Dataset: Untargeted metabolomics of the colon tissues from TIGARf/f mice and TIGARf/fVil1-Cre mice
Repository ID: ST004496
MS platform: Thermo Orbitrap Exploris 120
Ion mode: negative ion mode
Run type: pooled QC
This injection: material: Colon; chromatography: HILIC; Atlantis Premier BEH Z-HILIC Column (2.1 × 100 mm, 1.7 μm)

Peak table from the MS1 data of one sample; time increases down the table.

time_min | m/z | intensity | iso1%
3.21 | 305.249 | 8.2e4 | -
3.21 | 144.067 | 3.4e4 | -
3.21 | 648.925 | 2.6e4 | -
3.21 | 748.953 | 3.0e4 | -
3.21 | 378.955 | 3.0e4 | -
3.21 | 265.075 | 2.8e4 | -
3.22 | 116.929 | 3.6e5 | -
3.22 | 141.013 | 3.5e4 | -
3.22 | 606.941 | 2.7e4 | -
3.22 | 144.995 | 3.0e4 | -
3.22 | 663.912 | 2.7e4 | -
3.22 | 482.989 | 2.6e4 | -
3.22 | 452.983 | 2.4e4 | -
3.23 | 450.009 | 1.0e5 | -
3.23 | 481.982 | 2.4e4 | -
3.23 | 112.040 | 3.1e4 | -
3.23 | 653.951 | 3.1e4 | -
3.24 | 134.895 | 1.6e5 | -
3.24 | 449.032 | 5.0e4 | -
3.24 | 344.038 | 4.0e4 | -
3.24 | 710.985 | 2.7e4 | -
3.24 | 205.001 | 2.5e4 | -
3.24 | 135.031 | 9.9e4 | -
3.24 | 75.009 | 7.1e4 | -
3.24 | 141.020 | 3.4e4 | -
3.24 | 792.989 | 2.8e4 | -
3.24 | 896.985 | 2.7e4 | -
3.25 | 116.972 | 2.5e5 | -
3.25 | 184.010 | 1.4e5 | -
3.25 | 451.011 | 2.9e4 | -
3.25 | 559.939 | 2.7e4 | -
3.25 | 110.025 | 2.5e4 | -
3.25 | 179.056 | 4.5e5 | -
3.25 | 141.019 | 8.6e4 | -
3.25 | 650.976 | 5.2e4 | -
3.25 | 95.025 | 2.3e4 | -
3.26 | 157.036 | 1.0e5 | -
3.26 | 116.929 | 3.5e5 | -
3.26 | 119.947 | 3.2e5 | -
3.26 | 532.012 | 4.0e4 | -
3.26 | 586.997 | 2.4e4 | -
3.27 | 366.033 | 4.9e4 | -
3.27 | 205.998 | 2.5e4 | -
3.27 | 179.056 | 4.7e5 | -
3.27 | 157.971 | 2.3e4 | -
3.28 | 283.029 | 4.7e5 | -
3.28 | 142.051 | 6.4e4 | -
3.28 | 141.013 | 2.9e4 | -
3.28 | 545.013 | 5.4e4 | -
3.29 | 164.072 | 7.2e4 | -
3.29 | 492.990 | 5.0e4 | -
3.29 | 438.965 | 2.9e4 | -
3.29 | 80.002 | 2.3e4 | -
3.30 | 554.007 | 4.5e4 | -
3.30 | 284.033 | 3.9e4 | -
3.30 | 691.916 | 2.3e4 | -
3.30 | 285.026 | 7.6e4 | -
3.30 | 347.990 | 2.3e4 | -
3.31 | 179.056 | 4.5e5 | -
3.31 | 116.929 | 3.4e5 | -
3.31 | 134.895 | 1.9e5 | -
3.31 | 180.067 | 3.8e4 | -
3.31 | 587.929 | 3.5e4 | -
3.31 | 184.010 | 1.3e5 | -
3.31 | 343.037 | 1.1e5 | -
3.31 | 447.034 | 3.0e5 | -
3.31 | 345.034 | 3.8e4 | -
3.31 | 201.019 | 3.6e4 | -
3.32 | 365.031 | 2.9e5 | -
3.32 | 135.031 | 8.7e4 | -
3.32 | 627.015 | 5.0e4 | -
3.32 | 577.968 | 3.0e4 | -
3.32 | 254.949 | 2.3e4 | -
3.33 | 119.024 | 2.7e4 | -
3.33 | 179.056 | 4.3e5 | -
3.33 | 732.979 | 5.8e4 | -
3.33 | 125.043 | 2.7e4 | -
3.33 | 166.984 | 2.5e4 | -
3.34 | 116.929 | 3.5e5 | -
3.34 | 119.947 | 3.5e5 | -
3.34 | 126.905 | 3.4e5 | -
3.34 | 166.914 | 2.4e4 | -
3.34 | 551.032 | 8.6e4 | -
3.34 | 116.035 | 5.1e4 | -
3.34 | 201.019 | 3.4e4 | -
3.34 | 161.914 | 3.1e4 | -
3.34 | 163.061 | 2.7e4 | -
3.35 | 185.011 | 2.5e4 | -
3.35 | 93.009 | 2.3e4 | -
3.35 | 179.056 | 4.7e5 | -
3.35 | 675.945 | 3.5e4 | -
3.35 | 122.025 | 2.7e4 | -
3.35 | 271.974 | 2.6e4 | -
3.35 | 116.973 | 2.6e5 | -
3.35 | 134.895 | 2.0e5 | -
3.35 | 234.981 | 2.3e4 | -
3.36 | 388.029 | 4.5e4 | -
3.36 | 552.999 | 3.6e4 | -
3.36 | 157.123 | 2.6e4 | -
3.36 | 568.973 | 2.4e4 | -
3.36 | 141.020 | 7.4e4 | -
3.36 | 263.013 | 6.3e4 | -
3.36 | 485.003 | 5.5e4 | -
3.36 | 181.072 | 4.4e4 | -
3.36 | 830.957 | 3.7e4 | -
3.36 | 530.040 | 3.3e4 | -
3.37 | 574.994 | 5.3e4 | -
3.37 | 141.013 | 3.5e4 | -
3.37 | 754.973 | 3.0e4 | -
3.37 | 508.964 | 3.8e4 | -
3.37 | 606.941 | 2.9e4 | -
3.37 | 626.932 | 2.7e4 | -
3.37 | 236.105 | 2.4e4 | -
3.38 | 179.056 | 4.6e5 | -
3.38 | 487.977 | 3.1e4 | -
3.38 | 331.959 | 2.8e4 | -
3.38 | 114.949 | 2.5e4 | -
3.38 | 161.046 | 8.1e4 | -
3.38 | 284.029 | 6.6e4 | -
3.38 | 80.917 | 4.2e4 | -
3.38 | 231.944 | 2.4e4 | -
3.38 | 282.958 | 2.4e4 | -
3.38 | 628.929 | 2.4e4 | -
3.39 | 111.020 | 2.1e5 | -
3.39 | 567.006 | 6.0e4 | -
3.39 | 183.139 | 2.6e4 | -
3.39 | 116.072 | 1.6e5 | -
3.39 | 611.041 | 6.7e4 | -
3.39 | 613.008 | 3.9e4 | -
3.39 | 201.950 | 2.3e4 | -
3.40 | 524.995 | 3.2e4 | -
3.40 | 695.011 | 2.4e4 | -
3.40 | 735.954 | 2.3e4 | -
3.40 | 116.972 | 2.4e5 | -
3.40 | 130.087 | 1.9e5 | -
3.40 | 125.036 | 3.0e4 | -
3.40 | 717.005 | 4.9e4 | -
3.40 | 636.008 | 3.1e4 | -
3.40 | 653.951 | 2.8e4 | -
3.41 | 672.971 | 5.1e4 | -
3.41 | 507.043 | 3.7e4 | -
3.41 | 141.013 | 3.7e4 | -
3.41 | 792.988 | 2.4e4 | -
3.41 | 465.006 | 2.3e4 | -
3.41 | 109.016 | 2.3e4 | -
3.41 | 306.026 | 5.4e4 | -
3.41 | 814.982 | 4.3e4 | -
3.41 | 651.982 | 2.9e4 | -
3.42 | 119.947 | 3.5e5 | -
3.42 | 368.006 | 7.2e4 | -
3.42 | 647.938 | 4.9e4 | -
3.42 | 649.009 | 4.2e4 | -
3.42 | 790.938 | 3.0e4 | -
3.42 | 751.924 | 2.6e4 | -
3.42 | 235.979 | 2.3e4 | -
3.42 | 635.002 | 5.8e4 | -
3.42 | 710.932 | 2.4e4 | -
3.42 | 559.940 | 2.4e4 | -
3.43 | 120.032 | 1.9e5 | -
3.43 | 593.942 | 2.7e4 | -
3.43 | 111.009 | 2.4e4 | -
3.43 | 194.906 | 1.8e5 | -
3.43 | 390.000 | 8.2e4 | -
3.43 | 136.892 | 7.7e4 | -
3.43 | 708.935 | 3.4e4 | -
3.43 | 246.981 | 3.2e4 | -
3.44 | 201.019 | 3.0e4 | -
3.44 | 730.929 | 2.4e4 | -
3.44 | 179.056 | 4.4e5 | -
3.44 | 223.020 | 3.0e5 | -
3.44 | 469.029 | 1.3e5 | 21
3.44 | 184.010 | 1.1e5 | -
3.44 | 523.020 | 3.0e4 | -
3.45 | 590.968 | 4.6e4 | -
3.45 | 284.032 | 3.3e4 | -
3.45 | 566.923 | 2.6e4 | -
3.45 | 135.031 | 9.2e4 | -
3.45 | 614.014 | 2.7e4 | -
3.45 | 134.895 | 2.2e5 | -
3.45 | 509.022 | 3.7e4 | -
3.45 | 833.928 | 2.4e4 | -
3.45 | 228.969 | 2.3e4 | -
3.46 | 116.929 | 3.8e5 | -
3.46 | 345.015 | 7.0e4 | -
3.46 | 656.997 | 4.5e4 | -
3.46 | 799.008 | 4.1e4 | -
3.46 | 495.965 | 2.5e4 | -
3.46 | 387.026 | 2.7e5 | -
3.46 | 529.038 | 1.2e5 | -
3.46 | 427.018 | 4.9e4 | -
3.46 | 276.943 | 3.0e4 | -
3.46 | 201.031 | 2.9e4 | -
3.46 | 739.000 | 2.7e4 | -
3.46 | 552.036 | 2.6e4 | -
3.47 | 130.087 | 2.0e5 | -
3.47 | 367.029 | 4.9e4 | -
3.47 | 328.984 | 4.5e4 | -
3.47 | 410.987 | 8.2e4 | -
3.47 | 633.035 | 5.1e4 | -
3.47 | 550.949 | 2.7e4 | -
3.47 | 626.932 | 2.6e4 | -
3.47 | 468.946 | 2.5e4 | -
3.47 | 612.043 | 2.5e4 | -
3.47 | 138.020 | 2.4e4 | -
3.47 | 241.145 | 2.3e4 | -
3.48 | 305.023 | 4.3e5 | -
3.48 | 116.973 | 2.8e5 | -
3.48 | 628.982 | 2.7e4 | -
3.48 | 507.968 | 2.4e4 | -
3.48 | 154.947 | 1.5e5 | -
3.48 | 692.960 | 2.8e4 | -
3.49 | 472.004 | 4.8e4 | -
3.49 | 610.958 | 3.4e4 | -
3.49 | 632.952 | 3.3e4 | -
3.49 | 520.968 | 2.8e4 | -
3.49 | 648.926 | 2.7e4 | -
3.49 | 147.030 | 2.5e4 | -
3.49 | 234.981 | 2.4e4 | -
3.49 | 116.929 | 3.8e5 | -
3.49 | 92.928 | 1.6e5 | -
3.49 | 340.987 | 6.2e4 | -
3.49 | 283.953 | 3.9e4 | -
3.49 | 542.962 | 3.0e4 | -
3.49 | 201.019 | 2.8e4 | -
3.49 | 116.973 | 3.6e5 | 4
3.49 | 157.123 | 2.9e4 | -
3.49 | 608.991 | 2.8e4 | -
3.50 | 422.990 | 1.0e5 | -
3.50 | 198.976 | 6.8e4 | -
3.50 | 282.976 | 4.6e4 | -
3.50 | 425.964 | 3.2e4 | -
3.50 | 116.929 | 3.4e5 | -
3.50 | 94.925 | 2.6e5 | -
3.50 | 280.979 | 1.3e5 | -
3.51 | 136.892 | 4.8e5 | -
3.51 | 132.868 | 7.9e4 | -
3.51 | 398.945 | 6.7e4 | -
3.51 | 111.009 | 2.4e4 | -
3.51 | 521.983 | 2.7e5 | -
3.51 | 194.906 | 2.4e5 | -
3.51 | 258.984 | 7.2e4 | -
3.51 | 316.943 | 4.2e4 | -
3.51 | 272.472 | 2.9e4 | -
3.51 | 204.925 | 2.6e4 | -
3.52 | 176.981 | 1.6e5 | 13
3.52 | 195.811 | 9.3e4 | -
3.52 | 160.842 | 4.9e4 | -
3.52 | 177.906 | 4.2e4 | -
3.52 | 314.893 | 4.2e4 | -
3.52 | 260.981 | 4.1e4 | -
3.52 | 292.845 | 4.1e4 | -
3.52 | 376.898 | 3.7e4 | -
3.52 | 295.820 | 3.3e4 | -
3.52 | 272.883 | 3.3e4 | -
3.52 | 270.798 | 3.1e4 | -
3.52 | 257.819 | 2.8e4 | -
3.52 | 181.953 | 2.8e4 | -
3.52 | 94.925 | 4.2e5 | -
3.52 | 135.895 | 2.3e5 | -
3.52 | 197.808 | 1.6e5 | -
3.52 | 132.900 | 1.1e5 | -
3.52 | 199.805 | 8.6e4 | -
3.52 | 96.922 | 6.5e4 | -
3.52 | 153.869 | 6.3e4 | -
3.52 | 162.839 | 5.2e4 | -
3.52 | 268.801 | 4.6e4 | -
3.52 | 208.845 | 4.6e4 | -
3.52 | 154.934 | 4.4e4 | -
3.52 | 210.842 | 4.2e4 | -
3.52 | 163.840 | 4.0e4 | -
3.52 | 340.934 | 3.7e4 | -
3.52 | 400.943 | 3.7e4 | -
3.52 | 155.866 | 3.6e4 | -
3.52 | 169.834 | 3.6e4 | -
3.52 | 293.823 | 3.5e4 | -
3.52 | 290.848 | 3.4e4 | -
3.52 | 179.903 | 3.4e4 | -
3.52 | 294.843 | 3.2e4 | -
3.52 | 259.909 | 3.1e4 | -
3.52 | 219.845 | 3.1e4 | -
3.52 | 266.804 | 3.1e4 | -
3.52 | 165.837 | 2.9e4 | -
3.52 | 317.867 | 2.7e4 | -
3.52 | 127.015 | 2.7e4 | -
3.52 | 176.928 | 2.4e4 | -
3.53 | 121.944 | 3.7e5 | -
3.53 | 137.892 | 6.5e4 | -
3.53 | 152.937 | 6.3e4 | -
3.53 | 179.956 | 5.1e4 | -
3.53 | 316.890 | 4.2e4 | -
3.53 | 234.887 | 3.7e4 | -
3.53 | 150.887 | 3.6e4 | -
3.53 | 318.940 | 3.2e4 | -
3.53 | 232.890 | 3.2e4 | -
3.53 | 152.884 | 2.7e4 | -
3.53 | 184.010 | 9.1e4 | -
3.53 | 256.934 | 6.4e4 | -
3.53 | 258.931 | 4.3e4 | -
3.53 | 206.975 | 4.3e4 | -
3.53 | 170.833 | 4.1e4 | -
3.53 | 269.249 | 2.6e4 | -
3.53 | 341.911 | 2.4e4 | -
3.54 | 123.902 | 1.2e5 | -
3.54 | 338.937 | 5.9e4 | -
3.54 | 420.940 | 2.6e4 | -
3.54 | 118.970 | 1.3e5 | -
3.54 | 424.987 | 4.6e4 | -
3.54 | 342.984 | 3.4e4 | -
3.54 | 201.950 | 2.9e4 | -
3.54 | 125.036 | 2.8e4 | -
3.54 | 362.981 | 1.1e5 | -
3.54 | 444.984 | 5.6e4 | -
3.54 | 626.932 | 2.8e4 | -
3.54 | 423.992 | 2.5e4 | -
3.55 | 126.905 | 3.1e5 | -
3.55 | 504.993 | 3.7e4 | -
3.55 | 320.971 | 3.3e4 | -
3.55 | 129.039 | 4.7e4 | -
3.55 | 624.965 | 3.3e4 | -
3.55 | 402.974 | 2.9e4 | -
3.55 | 542.962 | 2.5e4 | -
3.56 | 114.056 | 1.9e5 | -
3.56 | 299.006 | 5.9e4 | -
3.56 | 522.987 | 4.3e4 | -
3.56 | 364.978 | 3.6e4 | -
3.56 | 178.984 | 3.1e4 | -
3.56 | 116.929 | 4.2e5 | -
3.56 | 141.019 | 8.0e4 | -
3.56 | 532.012 | 4.0e4 | -
3.57 | 417.322 | 2.6e4 | -
3.57 | 344.958 | 2.4e4 | -
3.57 | 284.032 | 3.7e4 | -
3.57 | 569.980 | 2.3e4 | -
3.58 | 111.020 | 2.1e5 | -
3.58 | 183.005 | 7.2e4 | -
3.58 | 201.019 | 2.6e4 | -
3.58 | 200.973 | 2.4e4 | -
3.58 | 173.118 | 2.5e4 | -
3.58 | 144.995 | 2.5e4 | -
3.58 | 792.935 | 2.5e4 | -
3.59 | 442.992 | 2.9e4 | -
3.59 | 695.010 | 2.6e4 | -
3.59 | 718.008 | 2.5e4 | -
3.59 | 187.010 | 2.5e4 | -
3.59 | 770.946 | 2.5e4 | -
3.59 | 135.031 | 8.1e4 | -
3.59 | 656.997 | 7.5e4 | -
3.59 | 739.000 | 4.2e4 | -
3.59 | 566.923 | 3.0e4 | -
3.59 | 219.978 | 2.9e4 | -
3.59 | 452.983 | 2.8e4 | -
3.59 | 529.038 | 1.2e5 | -
3.59 | 565.947 | 6.0e4 | -
3.59 | 447.959 | 3.4e4 | -
3.59 | 174.002 | 2.8e4 | -
3.59 | 650.925 | 2.7e4 | -
3.60 | 101.981 | 2.8e4 | -
3.60 | 154.947 | 1.4e5 | -
3.60 | 633.035 | 7.9e4 | -
3.60 | 495.965 | 2.5e4 | -
3.60 | 191.984 | 2.4e4 | -
3.60 | 487.977 | 2.2e4 | -
3.61 | 85.004 | 3.9e5 | -
3.61 | 126.905 | 3.2e5 | -
3.61 | 543.965 | 1.2e5 | -
3.61 | 114.921 | 3.7e4 | -
3.61 | 777.013 | 2.3e4 | -
3.61 | 119.947 | 3.3e5 | -
3.61 | 130.087 | 1.7e5 | -
3.61 | 714.955 | 3.4e4 | -
3.61 | 276.943 | 2.7e4 | -
3.62 | 179.056 | 4.1e5 | -
3.62 | 413.962 | 3.0e4 | -
3.62 | 144.067 | 3.0e4 | -
3.62 | 693.044 | 2.7e4 | -
3.62 | 234.981 | 2.7e4 | -
3.62 | 425.040 | 2.5e4 | -
3.62 | 833.926 | 2.4e4 | -
3.62 | 184.010 | 1.2e5 | -
3.62 | 450.009 | 7.8e4 | -
3.62 | 448.037 | 6.6e4 | -
3.62 | 367.029 | 4.9e4 | -
3.62 | 550.949 | 4.7e4 | -
3.62 | 692.961 | 3.8e4 | -
3.62 | 635.927 | 2.7e4 | -
3.63 | 119.947 | 3.6e5 | -
3.63 | 611.041 | 6.6e4 | -
3.63 | 577.968 | 3.1e4 | -
3.63 | 483.001 | 2.9e4 | -
3.63 | 103.040 | 5.4e4 | -
3.63 | 799.008 | 5.3e4 | -
3.63 | 160.936 | 5.4e4 | -
3.63 | 159.965 | 3.1e4 | -
3.63 | 730.929 | 2.8e4 | -
3.63 | 438.965 | 2.6e4 | -
3.63 | 155.947 | 2.5e4 | -
3.63 | 285.033 | 2.3e4 | -
3.64 | 509.022 | 5.5e4 | -
3.64 | 526.988 | 4.8e4 | -
3.64 | 790.938 | 3.7e4 | -
